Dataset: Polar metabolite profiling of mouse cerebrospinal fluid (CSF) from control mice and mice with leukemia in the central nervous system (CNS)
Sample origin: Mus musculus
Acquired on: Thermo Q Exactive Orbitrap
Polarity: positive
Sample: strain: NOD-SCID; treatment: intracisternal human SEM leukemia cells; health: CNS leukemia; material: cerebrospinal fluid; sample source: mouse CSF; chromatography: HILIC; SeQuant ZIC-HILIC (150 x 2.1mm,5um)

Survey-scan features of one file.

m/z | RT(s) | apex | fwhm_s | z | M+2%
283.103 | 218 | 4.1e5 | 16 | - | -
213.058 | 218 | 3.5e5 | 48 | - | -
323.087 | 218 | 3.4e5 | 19 | - | -
154.073 | 218 | 3.2e5 | 16 | - | -
82.052 | 218 | 3.1e5 | 14 | - | -
378.165 | 218 | 3.0e5 | 10 | - | -
910.846 | 218 | 3.0e5 | 13 | - | -
194.044 | 218 | 2.8e5 | 19 | - | -
86.096 | 218 | 2.4e5 | 21 | - | -
400.243 | 218 | 2.3e5 | 43 | - | -
297.107 | 220 | 2.2e6 | 68 | - | -
387.084 | 220 | 1.0e6 | 59 | - | -
145.072 | 220 | 9.6e5 | 9 | - | -
185.024 | 220 | 6.9e5 | 25 | - | -
185.080 | 220 | 6.9e5 | 27 | - | -
422.976 | 220 | 5.3e5 | 55 | - | -
286.139 | 220 | 5.2e5 | 33 | - | -
114.077 | 220 | 4.8e5 | 14 | - | -
207.076 | 220 | 4.8e5 | 30 | - | -
361.207 | 220 | 3.5e5 | 47 | - | -
245.065 | 220 | 3.3e5 | 38 | - | -
377.144 | 220 | 3.0e5 | 11 | - | -
116.045 | 220 | 2.5e5 | 11 | - | -
466.906 | 221 | 2.4e6 | 21 | 1 | -
232.154 | 221 | 2.3e6 | 32 | 1 | -
113.074 | 221 | 2.0e6 | 21 | - | -
219.134 | 221 | 4.9e5 | 27 | - | -
113.083 | 221 | 3.9e5 | 6 | - | -
342.081 | 221 | 3.3e5 | 21 | - | -
387.055 | 221 | 3.0e5 | 17 | - | -
281.105 | 221 | 2.4e5 | 21 | - | -
240.069 | 221 | 2.3e5 | 63 | - | -
157.060 | 221 | 2.0e5 | 21 | - | -
111.092 | 223 | 2.2e6 | 132 | - | -
323.103 | 223 | 1.9e6 | 11 | - | -
256.081 | 223 | 1.4e6 | 30 | - | -
248.076 | 223 | 1.1e6 | 22 | - | -
291.070 | 223 | 1.0e6 | 44 | - | -
312.129 | 223 | 9.8e5 | 24 | - | -
151.061 | 223 | 7.6e5 | 14 | - | -
289.072 | 223 | 6.6e5 | 6 | - | -
846.902 | 223 | 5.0e5 | 32 | - | -
251.083 | 223 | 4.9e5 | 13 | - | -
173.044 | 223 | 4.4e5 | 19 | - | -
182.092 | 223 | 3.6e5 | 11 | - | -
905.891 | 223 | 3.5e5 | 25 | - | -
369.092 | 223 | 3.3e5 | 57 | - | -
265.110 | 223 | 2.7e5 | 46 | - | -
132.102 | 223 | 2.6e5 | 43 | - | -
873.920 | 224 | 1.5e6 | 32 | 1 | 34
156.076 | 224 | 4.0e5 | 16 | - | -
359.108 | 224 | 3.8e5 | 30 | - | -
159.149 | 224 | 3.2e5 | 38 | - | -
127.081 | 226 | 4.7e5 | 8 | - | -
322.107 | 226 | 4.0e5 | 8 | - | -
235.007 | 227 | 9.0e5 | 16 | - | -
268.049 | 227 | 8.1e5 | 9 | - | -
286.072 | 227 | 4.6e5 | 8 | - | -
127.091 | 227 | 4.6e5 | 6 | - | -
113.079 | 227 | 4.1e5 | 17 | - | -
157.030 | 227 | 3.6e5 | 14 | - | -
302.104 | 227 | 3.2e5 | 11 | - | -
115.039 | 229 | 1.7e6 | 19 | - | -
99.055 | 229 | 1.1e6 | 16 | - | -
113.023 | 229 | 9.1e5 | 11 | - | -
479.944 | 229 | 8.9e5 | 48 | - | -
229.064 | 229 | 8.2e5 | 17 | - | -
182.117 | 229 | 6.1e5 | 22 | - | -
241.092 | 229 | 5.7e5 | 19 | - | -
382.069 | 229 | 4.7e5 | 44 | - | -
375.091 | 229 | 4.0e5 | 21 | - | -
209.102 | 229 | 3.7e5 | 48 | - | -
572.008 | 229 | 3.6e5 | 17 | - | -
390.046 | 229 | 3.5e5 | 6 | - | -
278.144 | 229 | 3.4e5 | 35 | - | -
191.081 | 229 | 3.3e5 | 33 | - | -
234.011 | 229 | 2.7e5 | 13 | - | -
258.116 | 229 | 2.7e5 | 22 | - | -
157.072 | 229 | 2.4e5 | 13 | - | -
166.042 | 229 | 2.0e5 | 17 | - | -
150.055 | 231 | 1.4e6 | 24 | - | -
158.190 | 231 | 8.2e5 | 22 | - | -
395.088 | 231 | 5.7e5 | 14 | - | -
141.102 | 231 | 4.9e5 | 17 | - | -
192.123 | 231 | 4.7e5 | 55 | - | -
122.060 | 231 | 3.9e5 | 35 | - | -
278.122 | 231 | 3.8e5 | 44 | - | -
252.033 | 231 | 2.3e5 | 16 | - | -
121.039 | 232 | 1.6e6 | 27 | - | -
127.050 | 232 | 6.7e5 | 14 | - | -
200.103 | 232 | 2.5e5 | 33 | - | -
362.228 | 232 | 2.5e5 | 43 | - | -
196.080 | 232 | 2.2e5 | 30 | - | -
135.084 | 232 | 2.2e5 | 14 | - | -
197.055 | 234 | 4.2e5 | 19 | - | -
345.081 | 234 | 4.0e5 | 52 | - | -
170.092 | 234 | 3.6e5 | 25 | - | -
257.087 | 235 | 6.6e5 | 57 | - | -
260.124 | 235 | 2.7e5 | 16 | - | -
133.076 | 237 | 3.3e5 | 71 | - | -
